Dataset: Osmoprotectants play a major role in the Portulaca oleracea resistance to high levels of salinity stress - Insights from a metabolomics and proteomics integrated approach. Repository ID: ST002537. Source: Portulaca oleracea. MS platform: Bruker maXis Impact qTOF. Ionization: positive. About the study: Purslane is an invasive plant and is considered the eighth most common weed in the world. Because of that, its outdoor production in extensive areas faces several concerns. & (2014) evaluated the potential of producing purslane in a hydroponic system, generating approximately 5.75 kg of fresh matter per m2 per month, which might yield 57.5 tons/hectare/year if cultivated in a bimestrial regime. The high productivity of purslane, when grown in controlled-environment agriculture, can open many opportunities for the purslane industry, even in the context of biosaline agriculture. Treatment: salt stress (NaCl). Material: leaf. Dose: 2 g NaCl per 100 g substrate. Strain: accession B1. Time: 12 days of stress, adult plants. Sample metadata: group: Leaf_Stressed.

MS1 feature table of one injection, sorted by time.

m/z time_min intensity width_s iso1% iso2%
368.425 4.09 1.0e3 8 - -
897.142 4.09 8.5e2 4 - -
751.534 4.09 8.2e2 7 - -
974.611 4.10 1.1e3 7 69 -
363.312 4.10 9.1e2 7 - -
797.913 4.10 8.8e2 10 - -
615.498 4.11 1.7e3 8 - -
531.851 4.11 8.7e2 3 - -
489.806 4.11 2.3e3 4 - -
453.785 4.11 1.3e3 6 - -
1012.723 4.11 8.5e2 5 101 -
943.633 4.12 2.1e3 8 50 -
493.423 4.12 1.4e3 10 - -
664.466 4.12 1.0e3 13 - -
938.678 4.13 1.4e3 10 - -
902.518 4.13 9.6e2 8 - -
438.379 4.13 9.1e2 11 - -
817.260 4.14 9.8e2 5 - -
799.544 4.15 2.0e3 8 - -
761.418 4.15 1.0e3 4 - -
761.279 4.16 1.2e3 11 - -
753.549 4.16 1.1e3 10 - -
920.549 4.16 9.5e2 10 - -
661.816 4.16 8.4e2 5 - -
406.329 4.17 1.0e3 4 - -
748.595 4.17 9.4e2 6 - -
471.441 4.18 1.6e3 4 - -
983.703 4.18 8.9e2 13 136 -
934.517 4.19 1.0e3 8 - -
760.891 4.19 9.0e2 6 - -
766.551 4.20 9.0e2 2 - -
509.396 4.20 8.5e2 6 - -
867.620 4.21 1.0e3 23 - -
490.859 4.21 8.4e2 8 - -
955.184 4.22 1.1e3 26 - -
473.829 4.22 1.1e3 12 - -
664.473 4.23 8.8e2 3 - -
308.194 4.23 8.7e2 7 - -
1013.729 4.23 8.6e2 5 - -
905.579 4.24 1.2e3 9 - -
926.165 4.24 8.5e2 11 - -
604.837 4.24 8.4e2 6 - -
777.897 4.24 8.2e2 16 - -
409.383 4.25 1.4e3 12 - -
821.588 4.25 1.2e3 11 - -
299.258 4.25 1.0e3 10 - -
371.102 4.25 8.4e2 9 - -
430.245 4.26 2.0e3 26 - -
661.815 4.26 1.0e3 12 - -
964.693 4.26 2.0e3 9 - -
465.349 4.26 1.0e3 4 - -
868.122 4.27 1.0e3 26 - -
465.353 4.27 1.0e3 7 - -
378.900 4.27 1.0e3 8 - -
331.924 4.27 8.6e2 18 - -
820.588 4.28 1.1e3 10 - -
965.699 4.29 1.3e3 11 60 -
751.537 4.29 1.1e3 28 - -
549.407 4.29 9.7e2 37 - -
805.609 4.29 8.8e2 11 - -
800.655 4.30 1.2e3 9 - -
789.523 4.30 1.1e3 11 - -
810.081 4.31 9.3e2 34 - -
874.969 4.31 8.6e2 13 - -
816.928 4.31 1.5e3 6 - -
486.307 4.31 1.1e3 50 - -
767.540 4.32 1.4e3 9 - -
836.276 4.32 1.0e3 4 - -
913.663 4.32 9.0e2 14 - -
795.538 4.33 2.3e3 9 44 42
393.296 4.33 1.4e3 47 - -
509.849 4.33 1.2e3 10 - -
799.605 4.34 1.7e3 12 - -
1042.247 4.34 9.8e2 20 - -
766.536 4.35 2.3e3 10 - -
642.465 4.35 1.2e3 2 - -
819.579 4.36 1.7e3 23 69 -
304.896 4.36 1.6e3 16 - -
739.204 4.36 9.1e2 16 - -
797.246 4.36 8.3e2 9 - -
719.856 4.37 1.0e3 22 - -
946.563 4.37 8.4e2 13 - -
788.518 4.38 1.6e3 6 - -
790.613 4.38 1.3e3 16 - -
746.563 4.39 2.1e3 9 - -
803.594 4.39 1.6e3 20 - -
1013.227 4.39 9.1e2 5 - -
839.101 4.40 9.4e2 21 - -
746.594 4.41 1.5e3 10 - -
372.888 4.41 8.3e2 9 - -
804.598 4.41 1.4e3 21 - -
835.564 4.41 1.3e3 18 - -
1071.269 4.41 9.9e2 5 - -
960.532 4.41 9.0e2 11 - -
945.562 4.42 2.1e3 12 - -
499.375 4.42 1.1e3 10 - -
717.599 4.43 1.4e3 11 - -
921.538 4.44 1.3e3 10 - -
781.059 4.44 8.4e2 17 - -
331.923 4.45 9.7e2 31 - -
752.039 4.45 8.3e2 4 - -
515.351 4.46 1.3e3 8 - -
1012.725 4.46 9.0e2 23 86 -
458.261 4.46 8.9e2 3 - -
778.233 4.46 1.2e3 38 - -
922.540 4.46 1.2e3 6 - -
836.608 4.46 1.0e3 19 - -
952.556 4.47 1.6e3 11 - -
297.878 4.47 1.1e3 40 - -
493.424 4.47 1.0e3 11 - -
1042.250 4.48 9.3e2 7 - -
438.379 4.48 8.5e2 26 - -
903.562 4.49 9.7e2 6 90 -
324.152 4.49 8.6e2 8 - -
489.806 4.50 2.0e3 10 - -
748.585 4.50 9.0e2 10 - -
1070.765 4.51 1.1e3 24 75 -
430.912 4.51 9.6e2 13 - -
745.591 4.51 2.3e3 7 - -
855.957 4.51 1.5e3 7 - -
495.476 4.51 8.3e2 5 - -
433.333 4.52 9.9e2 12 - -
513.485 4.52 9.1e2 7 - -
494.473 4.53 1.4e3 9 - -
875.304 4.53 8.1e2 9 - -
831.676 4.54 1.3e3 10 - -
955.185 4.54 1.2e3 57 - -
478.450 4.54 1.2e3 9 - -
367.114 4.54 9.5e2 13 - -
345.132 4.54 9.3e2 3 - -
512.482 4.55 2.1e3 10 - -
722.516 4.55 1.1e3 17 - -
814.632 4.56 2.3e3 12 55 -
477.446 4.56 2.2e3 8 - -
823.557 4.56 1.0e3 9 - -
797.914 4.56 9.8e2 7 - -
894.315 4.56 9.1e2 12 - -
470.333 4.57 1.2e3 18 - -
700.508 4.57 1.1e3 8 - -
868.627 4.57 9.5e2 18 - -
306.894 4.57 9.1e2 41 - -
452.396 4.57 8.2e2 7 - -
482.406 4.58 1.2e3 273 - -
1071.267 4.58 8.8e2 4 - -
453.786 4.59 9.5e2 4 - -
739.204 4.60 1.2e3 14 - -
1100.290 4.60 9.8e2 8 - -
313.274 4.61 2.3e3 9 - -
798.639 4.61 9.0e2 12 - -
720.190 4.63 1.2e3 63 - -
413.378 4.63 9.8e2 7 - -
341.307 4.63 9.2e2 9 - -
902.647 4.64 1.3e3 9 - -
573.488 4.64 1.0e3 8 - -
395.367 4.65 1.1e3 16 - -
894.651 4.65 1.1e3 13 - -
335.258 4.65 1.7e3 8 - -
297.243 4.65 9.0e2 9 - -
339.346 4.66 1.1e3 17 - -
867.619 4.66 1.1e3 18 - -
537.536 4.66 1.0e3 10 - -
984.205 4.66 1.0e3 16 - -
324.152 4.66 9.7e2 3 - -
367.113 4.66 9.0e2 4 - -
797.244 4.67 1.2e3 7 - -
354.285 4.67 1.1e3 54 - -
700.843 4.67 1.1e3 34 - -
739.872 4.67 1.0e3 12 - -
468.390 4.67 8.2e2 9 - -
897.143 4.68 1.2e3 43 - -
345.135 4.68 1.0e3 7 - -
719.856 4.68 9.2e2 13 - -
410.386 4.69 1.3e3 12 - -
430.912 4.69 1.1e3 9 - -
777.897 4.69 9.4e2 20 - -
433.333 4.69 8.6e2 10 - -
1042.248 4.70 1.0e3 19 - -
681.159 4.70 1.0e3 5 - -
720.526 4.70 8.3e2 3 - -
300.896 4.71 9.3e2 8 - -
432.457 4.72 2.2e3 8 - -
441.298 4.72 1.6e3 13 - -
344.228 4.72 1.3e3 11 - -
617.514 4.73 2.0e3 8 52 -
353.267 4.73 1.1e3 23 - -
484.450 4.73 9.7e2 8 - -
473.829 4.73 9.4e2 27 - -
378.901 4.73 9.4e2 13 - -
372.320 4.74 1.2e3 61 - -
339.291 4.74 1.0e3 7 - -
681.829 4.74 1.0e3 17 - -
495.362 4.74 9.0e2 7 - -
337.273 4.74 8.3e2 8 - -
428.397 4.75 2.1e3 12 - -
446.371 4.75 9.7e2 11 - -
490.859 4.75 9.2e2 7 - -
1099.788 4.75 8.6e2 5 74 -
1012.725 4.75 8.3e2 10 - -
433.460 4.75 1.4e3 7 - -
642.802 4.75 9.5e2 4 - -
